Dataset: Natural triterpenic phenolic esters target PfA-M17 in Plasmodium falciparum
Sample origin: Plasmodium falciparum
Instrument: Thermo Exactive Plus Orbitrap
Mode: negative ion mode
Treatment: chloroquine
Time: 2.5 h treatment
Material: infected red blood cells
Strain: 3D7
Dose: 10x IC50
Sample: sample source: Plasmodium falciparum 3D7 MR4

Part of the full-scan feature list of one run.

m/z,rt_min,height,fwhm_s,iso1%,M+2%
345.280,17.95,6.8e6,7,3,72
485.322,17.99,5.9e6,4,26,4
288.181,18.04,7.1e7,6,15,1
513.426,18.04,2.7e7,6,32,5
340.212,18.06,1.3e7,6,20,2
358.259,18.08,9.9e6,6,20,2
453.296,18.13,1.9e8,5,27,4
455.311,18.16,2.0e7,8,29,4
272.150,18.18,7.1e6,5,14,-
258.170,18.19,8.3e6,6,14,-
258.134,18.20,8.6e6,5,13,-
274.202,18.26,9.6e6,6,15,-
469.328,18.26,6.0e6,8,28,4
296.186,18.27,2.7e7,5,17,1
300.217,18.27,2.0e7,6,17,1
270.171,18.30,1.1e8,6,16,1
264.197,18.30,2.7e7,4,17,1
300.254,18.30,1.0e7,8,20,2
495.416,18.30,7.7e6,6,31,5
475.354,18.30,4.9e6,4,32,4
352.249,18.31,5.0e6,4,20,-
301.176,18.33,6.4e6,5,15,-
282.171,18.36,6.6e6,10,16,-
298.202,18.41,9.6e7,3,16,1
453.297,18.41,9.0e6,5,27,3
525.354,18.43,5.0e6,5,32,4
299.205,18.44,1.9e7,3,7,-
597.411,18.44,8.9e6,4,38,6
268.191,18.44,5.1e6,7,16,-
286.166,18.45,9.4e6,5,16,-
258.171,18.50,8.4e6,5,14,-
268.155,18.50,5.6e6,5,15,-
343.259,18.52,6.8e6,6,20,-
509.359,18.55,1.5e7,6,30,4
256.155,18.55,5.7e6,11,15,-
282.207,18.56,5.0e7,6,17,1
342.228,18.56,3.3e7,6,20,2
280.192,18.58,2.4e7,6,17,2
302.197,18.61,1.1e7,11,16,-
372.275,18.65,2.7e7,4,23,2
284.223,18.65,2.2e7,5,17,-
272.186,18.66,2.3e7,6,16,1
342.301,18.66,1.2e7,4,22,2
254.176,18.66,5.8e6,8,15,-
367.296,18.66,5.0e6,8,21,-
473.323,18.68,6.7e6,4,24,3
306.191,18.70,7.3e7,6,16,1
487.338,18.71,1.7e7,3,27,4
296.186,18.74,1.1e8,3,18,1
543.364,18.74,8.2e6,6,30,5
338.197,18.75,1.1e7,4,19,-
278.176,18.75,9.9e6,4,17,-
593.380,18.75,5.8e6,4,34,5
388.270,18.81,7.6e6,6,20,-
370.259,18.81,7.9e6,5,21,-
425.338,18.82,6.8e6,4,25,-
343.260,18.83,6.7e6,8,18,-
481.400,18.83,6.3e6,6,30,5
298.274,18.85,1.0e7,5,19,-
300.181,18.88,6.0e6,10,15,-
360.239,18.88,5.9e6,6,21,-
300.217,18.89,1.0e7,10,17,-
316.212,18.91,2.4e7,6,17,1
376.233,18.91,8.5e6,4,19,-
342.301,18.91,5.6e6,6,21,-
327.228,18.91,4.8e6,6,18,-
315.228,18.92,1.4e7,13,17,-
268.191,18.95,9.3e6,6,15,-
328.212,18.95,1.7e7,6,18,-
302.197,18.95,9.1e6,6,15,-
311.205,18.96,8.0e6,2,-,-
511.374,18.96,6.8e6,4,30,5
485.359,18.97,6.6e6,4,25,4
385.270,18.98,6.0e6,6,20,-
553.385,18.99,1.0e7,4,32,6
310.202,19.00,1.0e8,5,19,1
621.411,19.00,6.2e6,4,33,5
326.197,19.01,1.2e7,5,18,-
359.255,19.01,8.1e6,8,20,-
341.244,19.02,5.0e6,5,19,-
312.290,19.06,2.6e7,5,20,2
399.322,19.07,2.0e7,9,23,3
284.223,19.08,7.4e6,10,17,-
344.244,19.08,4.9e6,17,19,11
281.175,19.10,5.0e6,6,18,-
354.228,19.11,3.5e7,5,21,2
280.191,19.12,2.8e7,5,17,1
254.176,19.12,1.2e7,6,15,-
300.217,19.12,6.5e6,7,18,-
326.233,19.13,2.1e7,4,20,2
353.244,19.13,7.5e6,7,22,-
266.212,19.13,6.1e6,4,16,-
266.176,19.14,5.4e6,6,16,-
316.212,19.15,3.3e7,6,18,-
376.233,19.15,7.5e6,5,21,-
284.186,19.16,1.6e7,5,17,-
340.212,19.16,1.5e7,7,20,-
359.254,19.18,1.2e7,9,20,-
416.021,19.19,9.9e6,4,10,5
286.202,19.19,8.3e6,8,15,-
